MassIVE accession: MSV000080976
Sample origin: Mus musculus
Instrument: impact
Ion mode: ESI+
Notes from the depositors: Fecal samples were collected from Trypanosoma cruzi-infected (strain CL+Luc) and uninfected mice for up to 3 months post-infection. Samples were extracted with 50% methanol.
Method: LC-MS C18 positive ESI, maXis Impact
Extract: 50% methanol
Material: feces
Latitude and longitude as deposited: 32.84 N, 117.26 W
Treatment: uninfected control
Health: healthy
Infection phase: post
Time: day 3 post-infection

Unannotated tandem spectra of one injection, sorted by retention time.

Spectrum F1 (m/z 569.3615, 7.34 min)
strong (>30%): 569.3618
weak (<5%): 117.0956 131.0755 165.0952 175.1372 419.2321 477.2705 533.3495 535.3113 540.3590

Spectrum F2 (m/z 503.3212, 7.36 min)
strong (>30%): 467.3100 503.3205
medium (5-30%): 467.8123 468.3122 501.3577
weak (<5%): 131.0733 223.1322 477.3251 500.3456 501.3167

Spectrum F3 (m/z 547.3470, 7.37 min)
strong (>30%): 547.3472
weak (<5%): 117.0960 317.1591 375.2017 433.2414 505.3205 511.3293 511.8378 523.3317 524.3372

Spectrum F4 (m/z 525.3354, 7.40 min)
strong (>30%): 525.3339
medium (5-30%): 184.0767 496.8302
weak (<5%): 104.1116 117.0966 341.3059 389.2207 455.3325 489.3268 496.3280

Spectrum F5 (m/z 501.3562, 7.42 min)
strong (>30%): 501.3574
medium (5-30%): 499.3756
weak (<5%): 131.0754 194.1104 230.1234 259.1422 467.3127 467.8128 468.3108 499.3391

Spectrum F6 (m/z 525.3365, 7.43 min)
strong (>30%): 525.3356
medium (5-30%): 184.0777
weak (<5%): 104.1120 117.0949 341.3031 447.2623 489.3191 496.3355 496.8356 497.3354

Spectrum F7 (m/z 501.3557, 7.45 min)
strong (>30%): 501.3576
medium (5-30%): 154.0903 166.0898 208.1004 467.3105 499.3565
weak (<5%): 131.0756 196.1000 209.1004 467.8123

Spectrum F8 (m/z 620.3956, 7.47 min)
strong (>30%): 620.3956
medium (5-30%): 131.0750 321.2422 584.3850 584.8900 585.3878
weak (<5%): 103.0822 189.1170 353.2045 371.2139

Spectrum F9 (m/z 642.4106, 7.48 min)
strong (>30%): 642.4072
medium (5-30%): 131.0740 469.3679 606.3986 606.8993
weak (<5%): 103.0802 117.0955 175.1339 343.2212 607.3918

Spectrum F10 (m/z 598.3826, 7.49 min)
strong (>30%): 598.3818
medium (5-30%): 131.0745 562.3713 562.8753
weak (<5%): 117.0969 132.0800 175.1371 259.1428 563.3750 563.8719

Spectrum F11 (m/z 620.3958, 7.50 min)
strong (>30%): 620.3951
medium (5-30%): 584.3856
weak (<5%): 117.0957 131.0764 175.1347 371.2122 584.8851 585.3864 591.3928 617.4147

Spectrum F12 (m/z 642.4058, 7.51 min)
strong (>30%): 642.4081
medium (5-30%): 606.3969
weak (<5%): 117.0961 131.0740 165.0940 175.1354 313.2027 469.3652 606.9002 613.3995

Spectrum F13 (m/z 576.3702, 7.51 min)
strong (>30%): 576.3683
medium (5-30%): 131.0741 540.3563 540.8599
weak (<5%): 117.0935 487.3308 541.3609 547.3710 573.3514 574.3671

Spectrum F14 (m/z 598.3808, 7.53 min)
strong (>30%): 598.3803
weak (<5%): 103.0433 117.0963 131.0730 175.1372 361.1845 562.3678 562.8752 569.3762 593.3556

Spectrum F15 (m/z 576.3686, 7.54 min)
strong (>30%): 576.3674
weak (<5%): 117.0965 131.0738 175.1376 331.2127 540.3585 540.8591 547.3627 547.8643 573.3615

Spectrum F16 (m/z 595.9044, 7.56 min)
strong (>30%): 117.0962 175.1361 233.1780 419.2244 477.2693 535.3128 562.3727 569.3722 569.8817 593.3511

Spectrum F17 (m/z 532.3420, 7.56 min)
strong (>30%): 496.3304 532.3415
medium (5-30%): 131.0735 496.8331 497.3382
weak (<5%): 103.0781 201.1013 403.2297 497.8365 529.3510

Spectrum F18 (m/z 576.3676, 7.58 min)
strong (>30%): 576.3670
weak (<5%): 117.0955 175.1361 317.1595 375.1990 433.2380 491.2773 547.3669 547.8690 549.3294

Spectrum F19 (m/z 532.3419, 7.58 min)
strong (>30%): 496.3306 532.3408
medium (5-30%): 131.0747 496.8316 497.3336
weak (<5%): 497.8282

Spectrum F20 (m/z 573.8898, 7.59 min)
strong (>30%): 117.0950 175.1370 233.1804 375.2010 433.2404 540.3538 547.3652 547.8625
medium (5-30%): 389.2510 491.2907

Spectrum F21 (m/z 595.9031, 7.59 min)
strong (>30%): 117.0947 131.0743 175.1364 233.1759 303.1424 419.2258 477.2657 562.3680 562.8693 569.3873

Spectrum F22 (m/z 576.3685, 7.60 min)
strong (>30%): 576.3674
weak (<5%): 117.0961 175.1372 317.1585 375.1967 433.2414 540.3619 540.8621 547.3613 547.8627

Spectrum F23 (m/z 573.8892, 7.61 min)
strong (>30%): 117.0965 133.0873 175.1377 375.1987 433.2403 491.2906 540.3564 547.3654 547.8690 549.3270

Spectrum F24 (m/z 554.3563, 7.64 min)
strong (>30%): 554.3567
weak (<5%): 117.0959 131.0724 175.1364 233.1766 447.2542 505.3010 518.8488 525.3578 525.8606

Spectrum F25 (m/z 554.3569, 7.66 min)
strong (>30%): 554.3551
weak (<5%): 142.9444 175.1366 331.1739 389.2188 448.2659 505.3062 525.3501 525.8578 526.3566

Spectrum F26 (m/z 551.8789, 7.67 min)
strong (>30%): 117.0605 117.0955 175.1366 313.2010 389.2194 389.2587 447.2508 505.2924 525.3526 525.8528

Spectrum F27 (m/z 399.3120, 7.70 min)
strong (>30%): 399.3112
medium (5-30%): 337.2071
weak (<5%): 83.0919 95.0893 123.0480 161.1386 307.1978 319.1990 338.2157 397.2371

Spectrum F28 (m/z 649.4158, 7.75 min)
strong (>30%): 649.4156
weak (<5%): 103.0447 117.0951 175.1379 335.2573 347.1707 405.2100 463.2544 620.4089 637.3782

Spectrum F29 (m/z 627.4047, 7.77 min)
strong (>30%): 627.4036
weak (<5%): 103.0440 117.0951 175.1376 361.1857 419.2261 477.2679 535.3076 593.3536 598.3997

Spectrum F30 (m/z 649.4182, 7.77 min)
strong (>30%): 649.4172
medium (5-30%): 335.2588
weak (<5%): 103.0444 117.0961 175.1367 463.2548 471.3799 620.4169 637.3826 647.4417
